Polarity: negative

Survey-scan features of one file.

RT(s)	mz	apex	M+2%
43	388.939	1.9e2	-
43	387.942	1.5e2	-
43	859.831	5.9e1	-
43	875.810	5.1e1	-
43	844.850	5.1e1	-
43	272.956	9.6e2	-
43	288.934	5.3e2	20
43	500.917	4.8e2	-
43	516.894	4.3e2	55
43	402.914	4.1e2	37
43	502.917	3.7e2	-
43	273.960	3.3e2	-
43	386.938	3.2e2	-
43	174.955	3.0e2	-
43	503.915	2.0e2	-
43	632.872	1.8e2	-
43	532.872	1.7e2	-
43	616.895	1.7e2	-
43	614.895	1.5e2	-
43	646.850	1.3e2	-
43	744.851	1.1e2	-
43	730.879	1.1e2	-
43	519.886	1.0e2	-
43	729.877	9.7e1	-
43	745.853	9.3e1	-
43	747.842	8.3e1	-
43	876.803	6.3e1	-
43	662.828	5.6e1	-
43	776.802	5.3e1	-
44	114.987	3.5e2	-
44	274.958	3.4e2	-
44	630.874	2.2e2	-
44	418.892	1.4e2	-
44	760.833	1.1e2	72
44	244.959	8.0e1	-
44	861.834	7.4e1	-
44	115.990	7.0e1	-
44	116.987	6.8e1	-
44	520.892	6.3e1	-
44	304.912	9.7e1	-
46	158.975	8.2e2	-
46	159.980	1.8e2	-
46	160.977	1.7e2	-
46	242.938	7.6e2	-
46	326.901	6.3e2	-
46	410.862	5.3e2	-
46	145.933	8.0e1	-
47	296.879	1.3e3	-
47	380.840	1.1e3	-
47	548.764	9.4e2	-
47	464.802	8.6e2	-
47	632.723	7.3e2	-
47	800.644	6.7e2	-
47	716.684	6.3e2	-
47	884.607	4.9e2	-
47	212.920	4.6e2	-
47	550.764	4.2e2	-
47	634.722	4.0e2	-
47	886.613	3.6e2	-
47	466.800	3.3e2	-
47	382.840	3.2e2	-
47	968.570	3.2e2	-
47	298.880	3.1e2	-
47	1052.526	3.1e2	-
47	1136.491	2.5e2	-
47	112.986	1.4e2	-
47	214.921	7.3e1	-
48	128.957	2.3e3	-
48	806.601	9.2e2	-
48	808.602	7.1e2	-
48	470.760	6.4e2	-
48	554.719	5.2e2	-
48	892.565	5.0e2	-
48	896.528	4.2e2	-
48	724.639	3.8e2	-
48	640.682	3.7e2	-
48	976.528	3.5e2	-
48	1060.493	3.0e2	-
48	472.759	2.7e2	-
48	560.679	3.4e2	-
48	130.958	2.4e2	-
48	388.800	2.2e2	-
48	129.965	7.3e1	-
49	104.033	8.3e2	-
49	173.102	5.7e2	-
49	131.081	1.9e2	-
50	145.059	1.3e3	-
50	131.044	6.9e2	-
50	113.035	9.8e1	-
50	132.029	1.1e3	-
50	108.903	3.2e2	-
50	333.059	3.1e2	-
50	377.083	1.5e2	-
50	114.020	6.4e1	-
51	135.920	1.4e2	-
51	128.034	1.4e2	-
51	162.938	1.0e3	-
51	245.043	4.6e2	-
51	195.049	2.0e2	-
51	164.940	9.1e1	-
52	197.914	2.1e2	-
52	259.021	1.1e2	-
52	102.055	8.1e1	-
53	165.040	9.9e1	-
53	107.993	5.7e1	-
54	513.117	1.7e2	-
54	478.139	1.5e2	-
54	603.004	1.4e2	-
54	135.029	1.1e2	-
55	316.737	2.7e2	-
55	316.740	2.4e2	-
55	318.740	1.3e2	-
55	126.906	6.8e1	-
56	565.044	7.3e2	-
56	232.886	2.7e2	-
56	267.071	1.6e2	-
56	262.058	1.0e2	-
56	917.123	1.9e2	-
56	606.072	1.6e2	-
56	194.931	1.2e2	-
56	920.108	1.1e2	-
56	535.033	7.0e1	-
56	1259.242	6.5e1	-
56	922.108	5.2e1	-
57	601.123	3.2e3	-
57	566.148	2.4e3	-
57	404.099	1.6e3	-
57	781.193	1.2e3	-
57	683.221	8.5e2	-
57	377.081	8.1e2	-
57	943.244	7.7e2	-
57	1161.263	6.5e2	-
57	539.136	5.8e2	38
57	567.159	5.6e2	-
57	440.083	5.4e2	-
57	845.276	5.1e2	-
57	1323.314	4.6e2	-
57	819.144	4.4e2	-
57	242.077	4.3e2	-
57	379.083	3.1e2	-
57	1123.304	2.6e2	-
57	405.108	2.6e2	-
57	1503.376	2.2e2	-
57	981.197	2.1e2	-
57	1163.266	1.9e2	-
57	517.138	1.1e2	-
57	913.260	9.2e1	-
57	736.127	9.0e1	-
57	702.086	8.0e1	-
57	261.071	7.7e1	-
57	422.020	1.4e3	-
57	503.156	1.0e3	-
57	209.063	5.3e2	-
57	337.075	4.9e2	-
57	376.036	4.3e2	-
57	175.023	4.3e2	-
57	342.111	2.8e2	-
57	1105.293	2.7e2	-
57	424.021	2.7e2	-
57	423.030	2.6e2	-
57	179.055	2.4e2	-
57	189.003	2.1e2	-
57	531.120	1.4e2	-
57	643.167	1.2e2	-
57	323.027	9.8e1	-
57	1079.173	9.7e1	-
57	346.056	8.8e1	-
57	113.031	7.5e1	-
57	438.020	5.6e1	-
58	737.056	1.5e2	-
58	323.033	6.3e1	-
58	115.002	2.3e2	-
58	540.053	1.8e2	-
58	491.987	7.2e1	-
58	577.994	5.9e1	-
59	133.013	3.3e2	-
59	232.884	1.7e2	-
59	612.953	7.0e1	-
60	612.964	8.2e1	-
60	710.933	5.4e1	-
61	535.039	5.4e1	-
62	566.048	1.1e2	-
62	142.998	5.4e1	-
66	376.042	6.1e1	-
68	503.158	3.5e2	-
68	602.124	5.3e1	-
73	175.023	7.8e1	-
78	424.019	1.7e2	-
78	422.021	9.7e2	-
79	643.168	5.6e1	-
80	344.032	5.7e1	-
80	306.076	1.8e2	-
81	337.075	2.3e2	-
85	457.960	6.3e1	-
86	248.847	8.4e1	-
86	759.004	8.8e1	-
87	665.107	1.0e2	-
87	438.980	6.5e1	-
87	755.010	1.6e3	32
87	868.937	9.0e1	-
87	439.981	7.0e1	-
87	815.984	6.7e1	-
88	1024.140	1.3e3	33
88	718.041	2.0e2	-
88	1421.132	9.6e1	-
88	767.984	5.1e1	-
88	357.986	3.5e3	-
88	703.058	6.5e1	-
89	274.989	1.2e2	-
92	540.056	1.4e2	-
93	1021.134	1.8e2	-
93	456.946	1.2e2	-
95	758.014	1.4e2	-
95	740.035	6.5e1	-
95	345.912	6.0e1	-
95	428.953	5.7e1	-
95	1152.003	5.1e1	-
95	607.908	6.8e1	-
95	692.004	6.0e1	-
98	690.015	2.6e2	-
98	362.028	1.0e2	-
98	773.966	5.2e1	-
98	767.978	8.1e1	-
98	759.015	7.9e1	-
98	278.071	5.1e1	-
99	1132.010	4.3e2	-
99	770.971	3.1e2	-
99	741.020	2.9e2	-
99	772.972	1.3e2	-
99	850.926	6.5e1	-
99	1128.016	5.7e1	-
99	259.011	3.2e2	-
99	227.023	7.9e1	-
99	1136.023	7.7e1	-
100	739.039	2.4e2	-
100	195.033	8.5e1	-
100	867.942	7.1e1	-
100	360.012	2.0e3	-
100	769.967	1.1e3	-
100	1130.009	7.4e2	-
100	1129.005	4.6e2	-
100	771.966	2.6e2	-
100	358.315	2.2e2	-
100	1134.004	1.7e2	-
100	637.101	1.4e2	-
100	797.018	1.2e2	31
100	867.935	9.8e1	-
100	1076.092	6.2e1	-
100	195.974	6.0e1	-
101	359.017	2.2e3	-
101	358.596	1.1e3	-
101	358.469	1.0e3	-
101	717.056	6.8e2	24
101	437.983	6.7e2	17
101	690.010	2.6e2	-
101	361.043	2.3e2	-
101	116.017	2.0e2	-
101	1133.017	1.9e2	-
101	797.008	1.2e2	29
101	290.986	1.0e2	-
101	241.003	8.9e1	-
101	742.020	8.3e1	-
101	834.974	6.3e1	-
101	527.961	6.2e1	-
102	161.985	2.1e2	-
102	274.987	2.0e2	-
102	1100.054	9.5e1	-
102	1114.041	9.5e1	-
103	743.017	6.8e1	-
103	179.996	6.3e1	-
104	248.847	1.1e2	-
105	526.946	1.8e2	-
112	763.209	1.9e2	-
113	665.059	3.5e2	31
113	970.171	1.1e2	-
113	635.103	9.1e1	-
113	762.017	5.8e1	-
114	611.133	3.7e3	14
114	664.052	3.7e2	-
114	709.109	1.8e2	-
114	306.074	8.9e1	-
114	1223.295	6.8e1	-
114	180.066	5.7e1	-
115	513.143	2.3e2	-
115	1339.405	5.4e1	-
118	645.183	1.9e2	-
118	515.162	8.4e1	-
119	763.208	1.7e2	-
121	647.193	1.1e2	-
123	685.176	1.2e2	-
126	645.180	1.6e2	-
127	1323.412	5.8e1	-
131	358.025	1.2e2	-
135	580.144	1.5e2	-
135	362.027	1.3e2	-
137	689.071	8.6e1	-
138	643.111	1.5e2	-
138	372.025	2.5e3	-
138	373.042	6.3e2	-
138	374.040	5.2e2	6
138	470.956	8.6e1	-
138	325.107	5.9e1	-
139	536.109	2.3e2	-
139	147.065	1.1e2	-
143	418.083	1.4e2	-
144	464.070	3.2e2	-
144	481.057	3.6e2	-
145	224.054	2.7e2	-
145	163.042	6.0e1	-
146	208.059	1.7e2	-
146	179.037	9.0e1	-
146	611.147	5.2e1	-
146	341.094	1.5e2	-
147	303.070	3.2e2	-
148	660.063	8.2e1	-
148	304.077	7.6e1	-
148	401.991	1.1e2	-
148	356.990	5.9e1	-
151	358.027	6.6e1	-
152	431.993	5.9e1	-
152	343.099	6.5e1	-
153	374.060	5.3e1	-
154	164.069	7.9e1	-
154	341.084	7.6e1	-
155	463.047	1.5e2	-
155	479.041	1.3e2	-
155	477.023	1.1e2	-
155	408.027	3.5e2	-
155	407.033	3.3e2	-
155	422.022	2.9e2	-
155	504.945	5.7e1	-
159	382.098	1.4e2	-
159	167.034	6.4e1	-
160	315.072	1.5e2	-
161	374.055	6.9e2	-
161	322.091	1.3e2	-
162	421.133	9.2e1	-
163	218.102	8.5e1	-
163	727.191	7.8e1	-
166	138.054	1.5e2	-
170	404.003	1.5e2	-
172	478.076	2.4e3	21
173	353.099	1.2e2	-
173	576.994	7.4e1	-
173	446.080	6.7e1	-
175	385.113	9.8e1	-
176	533.148	3.7e2	-
178	727.186	4.1e2	-
179	386.056	3.4e2	-
179	728.200	1.4e2	-
184	397.169	6.0e1	-
188	306.076	8.1e1	-
188	508.095	1.7e2	-
190	323.132	5.0e2	-
190	324.141	8.2e1	-
192	429.985	1.3e2	-
192	286.064	2.7e2	-
192	624.038	2.5e2	-
193	153.017	1.3e2	-
193	384.982	1.1e2	-
193	710.075	1.0e2	-
193	152.011	8.4e1	-
193	501.062	5.8e1	-
193	371.096	5.8e2	-
193	161.080	1.6e2	-
193	564.019	6.9e1	-
194	137.017	9.4e1	-
194	191.037	8.9e1	-
194	135.044	8.1e1	-
194	385.109	5.4e1	-
194	209.046	6.1e1	-
197	388.068	1.2e2	-
198	551.173	4.0e2	-
201	209.044	2.8e2	-
201	165.054	5.4e1	-
202	591.021	3.1e2	-
202	1038.125	3.5e2	-
202	563.031	5.2e1	-
203	494.095	3.8e3	6
203	492.767	1.0e3	-
203	985.212	6.7e2	39
203	428.104	5.7e2	14
203	492.623	2.8e2	-
203	1009.173	1.1e2	-
203	1041.127	9.3e1	-
203	574.056	8.2e1	-
203	1137.101	5.4e1	-
203	940.161	1.0e3	-
203	572.061	4.0e2	-
203	371.095	2.2e2	-
203	1488.195	1.1e2	-
203	964.127	1.1e2	-
203	962.132	8.7e1	-
203	861.205	7.1e1	-
203	248.846	5.2e1	-
204	447.012	4.7e3	-
204	448.046	2.7e3	-
204	450.049	3.5e2	-
204	993.078	3.1e2	-
204	527.008	1.7e2	-
